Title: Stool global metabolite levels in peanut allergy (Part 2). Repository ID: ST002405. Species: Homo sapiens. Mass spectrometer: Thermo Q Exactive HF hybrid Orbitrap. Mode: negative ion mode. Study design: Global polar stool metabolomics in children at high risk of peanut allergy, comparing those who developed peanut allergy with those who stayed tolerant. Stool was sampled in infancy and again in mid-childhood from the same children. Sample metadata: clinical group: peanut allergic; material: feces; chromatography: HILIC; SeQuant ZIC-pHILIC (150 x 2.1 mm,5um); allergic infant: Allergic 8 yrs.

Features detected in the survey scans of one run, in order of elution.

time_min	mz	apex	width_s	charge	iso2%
3.55	292.1556	2.9e5	8	-	-
3.55	330.2035	2.9e5	6	-	-
3.55	409.2588	2.8e5	10	-	-
3.55	264.1651	2.8e5	15	-	-
3.55	335.1614	2.8e5	10	-	-
3.55	272.1350	2.8e5	13	-	-
3.55	213.6013	2.7e5	11	-	-
3.55	199.1152	2.7e5	8	-	-
3.55	321.1641	2.7e5	6	-	-
3.55	225.1314	2.7e5	13	-	-
3.55	491.3005	2.6e5	10	-	-
3.55	203.1285	2.5e5	10	-	-
3.55	261.1597	2.5e5	8	-	-
3.55	387.2383	2.4e5	11	-	-
3.55	611.3449	2.4e5	13	-	-
3.55	269.1394	2.3e5	15	-	-
3.55	176.6137	1.8e5	10	-	-
3.55	411.2396	1.5e5	17	-	-
3.55	201.1205	1.4e5	17	-	-
3.55	227.0923	1.4e5	30	-	-
3.55	453.2860	1.4e5	15	-	-
3.55	555.3530	1.3e5	21	-	-
3.55	265.1444	1.2e5	21	-	-
3.55	383.2436	1.2e5	23	-	-
3.55	209.0816	1.2e5	18	-	-
3.55	262.1677	1.1e5	19	-	-
3.55	281.1031	1.1e5	24	-	-
3.58	179.4484	3.2e5	9	-	-
3.58	605.2985	3.1e5	9	-	-
3.58	276.1653	3.0e5	8	-	-
3.58	191.0998	3.0e5	11	-	-
3.58	509.3118	2.9e5	15	-	-
3.58	385.7101	2.9e5	11	-	-
3.58	243.1600	2.8e5	13	-	-
3.58	241.6462	2.8e5	11	-	-
3.58	333.1704	2.7e5	19	-	-
3.58	537.3429	2.6e5	34	-	-
3.58	170.0942	2.5e5	11	-	-
3.58	168.0966	2.4e5	10	-	-
3.58	228.1094	2.4e5	8	-	-
3.58	329.1612	2.3e5	6	-	-
3.58	204.1076	2.3e5	8	-	-
3.58	77.9433	2.0e5	7	-	-
3.58	70.6966	1.6e5	13	-	-
3.58	359.2073	1.6e5	13	-	-
3.58	385.2234	1.2e5	23	-	-
3.58	329.1969	1.1e5	21	-	-
3.61	127.0755	3.2e5	7	-	-
3.61	161.0987	2.9e5	7	-	-
3.61	213.0764	2.7e5	25	-	-
3.61	381.1916	2.6e5	27	-	-
3.61	253.0718	2.5e5	15	-	-
3.61	184.0972	2.3e5	16	-	-
3.61	154.4230	2.1e5	9	-	-
3.61	243.1233	2.0e5	13	-	-
3.61	199.1083	2.0e5	15	-	-
3.61	261.1240	2.0e5	7	-	-
3.61	483.2960	1.9e5	15	-	-
3.61	295.1113	1.9e5	12	-	-
3.61	309.0977	1.8e5	21	-	-
3.61	68.9842	1.7e5	9	-	-
3.61	437.2541	1.5e5	29	-	-
3.61	407.2435	9.4e4	18	-	-
3.65	112.9715	2.7e5	7	-	-
3.65	112.9976	2.6e5	9	-	-
3.65	468.2497	2.6e5	13	-	-
3.65	146.4230	2.3e5	9	-	-
3.65	250.1086	1.7e5	15	-	-
3.67	135.0442	1.7e5	7	-	-
3.67	301.2020	1.7e5	18	-	-
3.67	267.0872	1.5e5	26	-	-
3.70	160.4264	2.0e5	17	-	-
3.70	184.1105	1.8e5	10	-	-
3.70	166.0537	1.7e5	13	-	-
3.70	297.0978	1.1e5	21	-	-
3.70	235.0610	1.0e5	9	-	-
3.70	202.0291	9.6e4	9	-	-
3.70	488.2398	7.3e4	17	-	-
3.74	137.0599	1.1e5	10	-	-
3.74	198.0766	9.0e4	12	-	-
3.74	293.1144	8.8e4	15	-	-
3.74	357.2143	7.9e4	26	-	-
3.74	124.0758	6.2e4	12	-	-
3.76	150.0966	3.1e5	22	-	-
3.76	131.0973	2.3e5	16	-	-
3.76	87.0440	1.2e5	18	-	-
3.76	111.0190	1.0e5	20	-	-
3.76	265.0717	1.0e5	12	-	-
3.76	123.0439	1.0e5	13	-	-
3.76	165.0925	9.1e4	12	-	-
3.76	237.1129	7.7e4	20	-	-
3.76	193.0501	7.4e4	10	-	-
3.76	223.1085	6.9e4	31	-	-
3.76	351.1090	6.8e4	9	-	-
3.76	197.9685	6.6e4	9	-	-
3.79	134.0062	2.5e5	18	-	-
3.79	470.2296	1.4e5	42	-	-
3.79	137.0602	1.2e5	11	-	-
3.79	173.1006	1.1e5	26	-	-
3.79	281.2492	1.1e5	7	-	-
3.79	172.1099	1.0e5	10	-	-
3.79	239.0559	9.6e4	23	-	-
3.79	245.1394	6.6e4	6	-	-
3.79	307.0819	6.5e4	11	-	-
3.82	131.0429	2.1e5	15	-	-
3.82	273.0767	2.0e5	17	-	-
3.82	233.0928	1.4e5	34	-	-
3.82	116.0707	9.1e4	9	-	-
3.82	147.0111	9.1e4	13	-	-
3.82	165.0161	8.9e4	13	-	-
3.82	176.0710	7.9e4	9	-	-
3.82	256.1188	5.3e4	14	-	-
3.82	293.1026	5.3e4	9	-	-
3.82	167.0344	4.4e4	12	-	-
3.84	84.0080	3.2e5	45	-	-
3.84	144.9747	2.2e5	13	-	-
3.84	157.1229	1.5e5	21	-	-
3.84	299.1500	5.8e4	18	-	-
3.84	237.1242	4.8e4	40	-	-
3.84	198.0804	4.6e4	6	-	-
3.84	91.0379	4.5e4	22	-	-
3.86	151.0392	8.5e4	18	-	-
3.86	165.0927	8.0e4	11	-	-
3.86	137.0236	7.6e4	20	-	-
3.86	468.2135	7.2e4	17	-	-
3.86	191.1176	6.6e4	10	-	-
3.86	229.1360	5.9e4	12	-	-
3.86	317.1395	5.9e4	24	-	-
3.86	352.1298	5.4e4	16	-	-
3.86	199.1698	4.6e4	51	-	-
3.89	112.9634	2.5e5	8	-	-
3.89	123.0445	1.5e5	13	-	-
3.89	208.0610	1.3e5	27	-	-
3.89	453.3219	8.7e4	19	-	-
3.89	483.3327	6.6e4	31	-	-
3.89	163.7665	5.0e4	9	-	-
3.89	90.0268	4.7e4	19	-	-
3.89	99.0077	4.6e4	14	-	-
3.91	173.0815	2.8e5	18	-	-
3.91	131.0438	1.9e5	14	-	-
3.91	237.0769	8.9e4	24	-	-
3.91	147.0116	8.5e4	13	-	-
3.91	203.0555	8.3e4	22	-	-
3.91	209.0820	7.0e4	10	-	-
3.91	165.0174	6.6e4	16	-	-
3.91	185.0811	5.4e4	14	-	-
3.94	100.9848	2.7e5	32	-	-
3.94	144.9748	2.2e5	7	-	-
3.94	133.0320	2.1e5	6	-	-
3.94	131.0980	1.8e5	11	-	-
3.94	237.0766	8.9e4	14	-	-
3.94	192.0661	7.1e4	16	-	-
3.94	247.1186	5.1e4	33	-	-
3.96	143.1070	1.7e5	11	-	-
3.96	150.0554	1.3e5	21	-	-
3.96	130.0866	1.3e5	17	-	-
3.96	281.2481	1.1e5	7	-	-
3.96	114.9353	8.2e4	32	-	-
3.96	133.0751	7.0e4	12	-	-
3.96	251.0563	5.3e4	14	-	-
3.96	242.1028	4.8e4	28	-	-
3.96	259.0969	4.3e4	16	-	-
3.98	227.1916	1.6e5	17	-	-
3.98	236.0560	1.3e5	32	-	-
3.98	244.1182	1.1e5	18	-	-
3.98	172.9907	7.5e4	4	-	-
3.98	307.1382	5.7e4	5	-	-
3.98	123.9011	5.3e4	38	-	-
3.98	119.0492	5.2e4	13	-	-
3.98	96.2256	4.6e4	7	-	-
3.98	226.0177	4.5e4	13	-	-
4.00	181.9913	1.1e5	9	-	-
4.00	152.5630	7.2e4	14	-	-
4.00	107.8787	5.4e4	7	-	-
4.02	127.0757	1.6e5	10	-	-
4.02	150.0968	1.4e5	9	-	-
4.02	92.0205	9.0e4	9	-	-
4.02	147.0447	4.6e4	11	-	-
4.02	126.0676	4.5e4	14	-	-
4.05	322.1491	8.8e4	19	-	-
4.05	264.1240	5.1e4	23	-	-
4.05	186.0223	5.1e4	20	-	-
4.08	147.0481	1.3e5	7	-	-
4.08	125.0348	8.0e4	17	-	-
4.08	195.0294	5.1e4	13	-	-
4.08	86.3663	4.7e4	31	-	-
4.10	623.1432	3.1e5	27	1	-
4.10	133.0323	2.6e5	31	-	-
4.10	144.9747	2.0e5	10	-	-
4.10	461.0032	1.8e5	11	-	-
4.10	262.0695	1.7e5	37	-	-
4.10	129.0549	1.6e5	17	-	-
4.10	217.0712	1.1e5	33	-	-
4.10	116.0708	8.7e4	14	-	-
4.10	73.0283	8.2e4	7	-	-
4.10	172.1100	7.7e4	18	-	-
4.10	80.0107	6.9e4	9	-	-
4.10	268.1189	6.4e4	10	-	-
4.10	305.1692	6.3e4	17	-	-
4.10	75.0077	5.5e4	8	-	-
